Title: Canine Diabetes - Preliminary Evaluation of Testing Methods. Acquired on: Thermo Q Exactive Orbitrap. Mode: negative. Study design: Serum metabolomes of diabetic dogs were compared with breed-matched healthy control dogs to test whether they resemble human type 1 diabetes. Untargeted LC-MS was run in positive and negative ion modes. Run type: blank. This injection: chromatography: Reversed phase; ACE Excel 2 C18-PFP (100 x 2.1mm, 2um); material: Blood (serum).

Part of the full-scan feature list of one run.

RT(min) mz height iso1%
0.68 659.5543 4.9e5 -
0.68 603.6162 4.7e5 -
0.68 664.5691 4.5e5 -
0.68 584.6417 4.1e5 -
0.68 569.6232 4.0e5 -
0.68 635.5890 3.7e5 -
0.68 606.6079 3.5e5 -
0.68 750.5059 3.5e5 68
0.68 570.6197 3.2e6 13
0.68 510.6647 1.9e6 -
0.68 630.5751 1.1e6 -
0.68 574.6114 9.7e5 -
0.68 686.5379 9.2e5 -
0.68 516.6527 5.4e5 -
0.68 651.5436 4.0e5 -
0.68 681.5232 3.7e5 -
0.68 517.6758 3.4e5 -
0.69 806.4490 1.0e6 -
0.69 746.4927 5.6e5 57
0.69 684.5381 4.6e5 -
0.69 632.5735 4.5e5 -
0.69 656.5541 3.7e5 -
0.69 808.4447 6.5e5 -
0.69 600.5977 5.2e5 -
0.69 744.4964 4.7e5 72
0.69 575.6350 3.7e5 -
0.69 512.6611 2.4e6 15
0.69 568.6233 2.3e6 -
0.69 456.6998 1.6e6 -
0.69 450.7087 1.5e6 -
0.69 628.5791 1.3e6 -
0.69 802.4577 9.9e5 -
0.69 688.5341 9.5e5 46
0.69 658.5568 6.5e5 -
0.69 566.6275 5.8e5 -
0.69 657.5594 5.8e5 -
0.69 507.6476 5.5e5 -
0.69 687.5359 5.2e5 -
0.69 598.6023 4.6e5 -
0.69 633.5946 4.1e5 -
0.69 634.5919 3.9e5 -
0.69 601.5934 3.9e5 53
0.69 605.6117 3.9e5 -
0.69 862.4100 3.8e5 48
0.70 452.7057 3.3e6 -
0.70 394.7467 2.9e6 -
0.70 396.7437 2.1e6 -
0.70 392.7498 1.5e6 -
0.70 804.4525 1.5e6 17
0.70 340.7822 1.3e6 -
0.70 653.5430 7.4e5 -
0.70 458.6966 6.1e5 -
0.70 652.5444 5.8e5 -
0.70 599.6002 5.5e5 -
0.70 655.5386 4.9e5 -
0.70 511.6644 4.1e5 -
0.70 627.5834 4.1e5 -
0.70 713.4978 3.6e5 -
0.70 593.5889 3.5e5 -
0.70 631.5750 3.5e5 -
0.70 660.5544 3.4e5 -
0.70 541.6407 3.4e5 -
0.70 624.5621 6.3e5 -
0.70 595.5840 6.0e5 -
0.70 654.5398 6.0e5 -
0.70 625.5604 5.2e5 -
0.70 799.4376 4.9e5 -
0.70 596.5802 4.9e5 57
0.70 741.4778 4.3e5 -
0.70 742.4790 4.1e5 68
0.70 740.4785 3.9e5 -
0.70 565.6059 3.9e5 -
0.70 683.5202 6.5e5 -
0.70 594.5861 6.2e5 -
0.71 589.5702 1.8e6 -
0.71 735.4652 1.0e6 -
0.71 765.4438 8.9e5 -
0.71 706.4864 7.9e5 -
0.71 822.4029 7.6e5 -
0.71 912.3376 7.4e5 44
0.71 823.4019 7.4e5 -
0.71 708.4823 6.9e5 -
0.71 910.3396 6.7e5 92
0.71 733.4692 4.7e5 -
0.71 883.3575 4.7e5 -
0.71 474.6514 3.7e5 -
0.71 473.6531 3.6e5 -
0.71 268.8007 4.0e7 -
0.71 270.7978 2.6e7 -
0.71 266.8037 2.5e7 -
0.71 326.7593 1.3e7 -
0.71 208.8451 1.3e7 -
0.71 328.7564 1.1e7 -
0.71 560.5908 8.3e6 11
0.71 272.7948 8.3e6 -
0.71 502.6326 7.4e6 18
0.71 444.6737 7.0e6 -
0.71 324.7623 6.8e6 -
0.71 442.6767 6.4e6 -
0.71 386.7150 5.9e6 -
